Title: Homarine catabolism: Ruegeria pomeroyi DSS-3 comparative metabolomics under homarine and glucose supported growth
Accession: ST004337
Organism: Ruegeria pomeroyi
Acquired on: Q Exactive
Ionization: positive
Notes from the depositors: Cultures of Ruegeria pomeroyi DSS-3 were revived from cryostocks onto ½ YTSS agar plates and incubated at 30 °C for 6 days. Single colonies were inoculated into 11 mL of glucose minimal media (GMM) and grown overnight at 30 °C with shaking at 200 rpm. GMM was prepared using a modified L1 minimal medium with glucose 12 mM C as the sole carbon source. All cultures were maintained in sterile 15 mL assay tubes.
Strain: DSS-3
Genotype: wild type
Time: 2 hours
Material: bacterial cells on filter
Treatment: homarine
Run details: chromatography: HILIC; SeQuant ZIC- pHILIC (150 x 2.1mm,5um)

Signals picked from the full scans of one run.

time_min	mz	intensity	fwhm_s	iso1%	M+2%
23.92	61.0500	1.7e4	21	-	-
23.94	183.1017	2.3e4	21	-	-
23.94	137.0711	1.7e4	58	-	-
23.96	198.0012	5.4e4	119	-	-
23.96	304.2482	3.1e4	49	-	-
23.96	118.0615	2.9e4	10	-	-
23.96	97.0653	2.9e4	21	-	-
23.96	144.1020	2.7e4	19	-	-
23.97	139.0503	2.1e4	8	-	-
23.97	195.0879	2.0e4	12	-	-
23.97	198.1490	2.0e4	19	-	-
23.97	226.9366	1.7e4	7	-	-
23.99	169.0459	1.0e5	102	-	-
23.99	102.0343	8.2e4	75	-	-
23.99	94.5474	2.8e4	21	-	-
23.99	158.0812	2.1e4	21	-	-
23.99	202.9173	2.0e4	8	-	-
24.00	183.0780	1.1e5	103	-	-
24.00	200.0424	3.8e4	117	-	-
24.00	314.0016	2.7e4	50	-	-
24.00	101.0602	2.0e4	24	-	-
24.00	154.0444	2.0e4	8	-	-
24.02	150.0914	2.1e4	45	-	-
24.02	163.0295	1.7e4	44	-	-
24.03	115.0757	2.5e4	22	-	-
24.03	196.9744	2.1e4	9	-	-
24.05	120.0239	1.2e5	74	-	-
24.05	94.5459	4.0e4	37	-	-
24.05	135.1018	3.1e4	33	-	-
24.05	327.9439	3.0e4	65	-	-
24.05	169.1224	2.9e4	30	-	-
24.05	190.0500	2.7e4	7	-	-
24.05	77.0394	2.7e4	23	-	-
24.05	82.0270	2.4e4	47	-	-
24.05	103.5516	2.3e4	4	-	-
24.05	215.9735	1.8e4	7	-	-
24.06	127.0868	8.7e4	22	-	-
24.06	86.0800	7.6e4	12	-	-
24.06	98.9952	3.0e4	42	-	-
24.06	173.0809	2.1e4	6	-	-
